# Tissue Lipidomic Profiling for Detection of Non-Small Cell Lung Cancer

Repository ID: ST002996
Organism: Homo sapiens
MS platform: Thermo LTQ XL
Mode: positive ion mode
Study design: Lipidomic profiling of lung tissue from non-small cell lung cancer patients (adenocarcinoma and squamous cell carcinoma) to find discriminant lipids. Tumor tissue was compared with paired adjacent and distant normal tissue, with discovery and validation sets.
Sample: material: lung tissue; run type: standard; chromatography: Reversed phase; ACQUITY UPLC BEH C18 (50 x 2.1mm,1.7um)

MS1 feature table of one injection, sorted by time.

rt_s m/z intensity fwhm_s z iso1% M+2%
961 141.1638 2.1e5 86 - - -
961 371.3155 1.9e5 86 - - -
961 556.4427 1.9e5 12 - - -
962 598.5769 2.1e5 19 - - -
962 488.3947 2.0e5 54 - - -
962 685.2035 1.8e5 41 - - -
962 322.3186 1.8e5 28 - - -
962 162.1488 1.7e5 44 - - -
962 174.1277 1.6e5 20 - - -
962 268.2269 1.5e5 7 - - -
962 1107.2950 1.5e5 10 - - -
963 279.2723 1.7e5 10 - - -
963 146.0811 1.7e5 17 - - -
963 501.0807 1.2e5 13 - - -
963 300.2897 1.2e5 7 - - -
964 959.8232 3.1e5 6 - - -
964 526.4315 2.1e5 55 - - -
965 173.0921 2.2e5 135 - - -
965 954.8757 1.9e5 9 - - -
965 331.3398 1.8e5 6 - - -
967 885.7300 3.8e5 9 1 51 -
967 124.0871 3.0e5 16 - - -
967 1027.5516 2.4e5 10 - - -
967 942.8334 2.1e5 8 - - -
967 721.5772 2.1e5 46 - - -
967 879.7405 1.7e5 36 - - -
967 138.0550 1.5e5 22 - - -
968 895.7722 4.0e5 10 1 84 -
968 181.1222 1.3e5 7 - - -
968 251.1432 1.3e5 12 - - -
968 217.0466 1.2e5 15 - - -
968 414.2691 1.2e5 7 - - -
969 298.2436 2.1e5 28 - - -
969 210.1100 1.9e5 15 - - -
969 132.1020 1.8e5 27 - - -
969 123.0802 1.6e5 26 - - -
969 365.2982 1.5e5 13 - - -
970 221.0421 3.0e5 10 - - -
970 215.1254 2.0e5 62 - - -
970 192.1382 1.9e5 94 - - -
970 321.1310 1.9e5 7 - - -
970 355.3678 1.8e5 7 - - -
970 635.5007 1.5e5 12 - - -
970 119.0858 1.4e5 9 - - -
970 313.1985 1.3e5 8 - - -
971 205.0583 2.5e5 10 - - -
971 441.2976 1.7e5 12 - - -
971 695.4995 1.6e5 12 - - -
971 227.0702 1.3e5 9 - - -
971 184.0639 1.3e5 24 - - -
971 146.0923 1.3e5 9 - - -
972 443.4046 3.6e5 12 - - -
972 435.3637 1.7e5 24 - - -
972 423.1471 1.4e5 9 - - -
974 183.0863 2.2e5 20 - - -
974 172.1525 1.8e5 31 - - -
974 156.1383 1.8e5 9 - - -
974 153.0909 1.7e5 19 - - -
975 1008.8788 2.3e5 6 - - -
975 337.3294 2.3e5 35 - - -
975 142.1227 2.1e5 48 - - -
975 374.3029 2.0e5 23 - - -
975 155.1066 2.0e5 15 - - -
975 271.3187 1.9e5 126 - - -
975 331.3401 1.9e5 20 - - -
975 268.2269 1.4e5 6 - - -
976 935.8021 3.0e5 8 - - -
976 982.8634 2.6e5 8 - - -
976 362.1549 1.8e5 8 - - -
976 283.2630 1.7e5 45 - - -
977 930.8490 4.2e5 7 1 63 -
977 197.0371 2.7e5 16 - - -
977 882.8373 2.2e5 5 - - -
977 311.1641 2.1e5 60 - - -
977 131.1625 1.8e5 15 - - -
977 429.3888 1.6e5 17 - - -
977 195.1856 1.4e5 14 - - -
977 248.1178 1.3e5 10 - - -
978 124.0871 2.7e5 17 - - -
978 209.0964 1.6e5 21 - - -
978 199.1692 1.4e5 20 - - -
978 183.1016 1.4e5 12 - - -
979 214.1800 1.7e5 24 - - -
979 143.0815 1.5e5 14 - - -
981 121.1178 3.6e5 12 - - -
981 104.1074 1.8e5 21 - - -
981 635.5012 1.5e5 12 - - -
981 555.1706 1.2e5 9 - - -
982 488.3950 2.2e5 34 - - -
982 874.7826 2.2e5 20 - - -
982 216.1595 1.7e5 16 - - -
983 892.8312 4.7e5 13 - - -
983 897.7869 4.3e5 9 1 70 -
983 210.1100 2.0e5 12 - - -
983 827.7090 1.9e5 9 - - -
983 501.0802 1.3e5 19 - - -
984 887.7463 2.8e5 7 - - -
984 205.0782 2.5e5 7 - - -
984 918.8473 2.1e5 10 1 84 -
984 364.1214 2.1e5 10 - - -
984 271.3188 2.1e5 9 - - -
984 124.0759 1.7e5 24 - - -
984 273.1672 1.6e5 17 - - -
984 204.9882 1.4e5 7 - - -
984 255.1549 1.4e5 8 - - -
984 270.2427 1.4e5 10 - - -
984 441.2973 1.4e5 8 - - -
985 923.8029 2.3e5 7 - - -
985 680.4246 1.9e5 13 - - -
985 374.3027 1.8e5 28 - - -
985 259.0812 1.8e5 8 - - -
985 268.2270 1.6e5 9 - - -
985 292.1277 1.6e5 9 - - -
985 206.0458 1.6e5 7 - - -
985 163.1328 1.4e5 16 - - -
985 153.0910 1.3e5 12 - - -
985 699.2566 1.3e5 10 - - -
985 197.1172 1.1e5 12 - - -
986 1028.5544 2.0e5 10 - - -
986 790.6723 1.9e5 23 - - -
986 282.1474 1.8e5 9 - - -
986 246.1013 1.6e5 22 - - -
988 471.4156 1.9e5 13 - - -
989 121.1180 4.7e5 20 - - -
989 205.0580 2.8e5 20 - - -
989 406.3013 1.7e5 9 - - -
989 177.1022 1.6e5 26 - - -
989 611.1854 1.6e5 10 - - -
989 144.0655 1.5e5 26 - - -
990 445.4271 1.5e5 21 - - -
990 394.3528 1.4e5 10 - - -
991 927.7762 2.2e5 6 - - -
991 460.2941 2.0e5 16 - - -
991 146.0812 1.9e5 39 - - -
991 119.0858 1.8e5 22 - - -
991 792.1986 1.3e5 17 - - -
992 963.8341 2.4e5 6 - - -
992 666.4636 1.6e5 24 - - -
992 100.0762 1.6e5 24 - - -
993 921.8631 4.6e5 14 - - -
993 143.0815 1.5e5 8 - - -
993 686.2019 1.4e5 15 - - -
993 352.2459 1.4e5 8 - - -
995 778.6555 2.3e5 80 - - -
995 163.1692 2.1e5 42 - - -
995 459.6276 1.7e5 21 - - -
995 150.1125 1.6e5 15 - - -
995 362.1548 1.6e5 27 - - -
995 272.2583 1.1e5 5 - - -
996 658.9129 2.2e5 17 - - -
996 848.7696 2.0e5 29 - - -
996 293.9896 2.0e5 57 - - -
996 206.0458 2.0e5 9 - - -
996 242.2841 1.8e5 29 - - -
996 395.1331 1.7e5 5 - - -
996 600.4683 1.5e5 9 - - -
996 172.2059 1.5e5 16 - - -
997 920.8632 4.9e5 10 - - -
997 300.2017 1.8e5 21 - - -
997 125.1075 1.8e5 17 - - -
997 445.4006 1.5e5 13 - - -
997 155.0703 1.5e5 8 - - -
997 156.1383 1.3e5 9 - - -
998 162.1488 2.0e5 26 - - -
998 365.3004 1.7e5 21 - - -
998 205.1489 1.7e5 8 - - -
998 231.2511 1.7e5 14 - - -
998 248.1178 1.4e5 10 - - -
999 925.8188 4.5e5 8 1 59 -
999 124.0869 2.3e5 16 - - -
999 571.1431 2.0e5 57 - - -
999 406.3011 1.5e5 9 - - -
999 307.1191 1.3e5 16 - - -
1000 183.0864 2.2e5 30 - - -
1000 273.1671 1.7e5 10 - - -
1000 204.9883 1.7e5 14 - - -
1000 947.8818 1.6e5 7 - - -
1000 163.1230 1.4e5 14 - - -
1000 104.1074 1.4e5 10 - - -
1001 205.0584 3.1e5 17 - - -
1001 233.1747 2.5e5 281 - - -
1001 271.3188 2.2e5 16 - - -
1001 263.1101 1.7e5 9 - - -
1001 380.3374 1.7e5 19 - - -
1003 210.1100 2.9e5 19 - - -
1003 489.3136 2.1e5 20 - - -
1003 441.2977 2.1e5 45 - - -
1003 215.1255 1.9e5 12 - - -
1003 282.1474 1.6e5 10 - - -
1003 184.0639 1.4e5 10 - - -
1003 155.1066 1.1e5 7 - - -
1004 371.3154 1.9e5 5 - - -
1004 126.0551 1.8e5 28 - - -
1004 210.1852 1.4e5 12 - - -
1004 116.0709 1.2e5 8 - - -
1005 311.2387 2.1e5 46 - - -
1005 847.7036 1.9e5 14 - - -
1005 556.4424 1.7e5 8 - - -
1005 409.3385 1.6e5 8 - - -
1005 522.2031 1.6e5 9 - - -
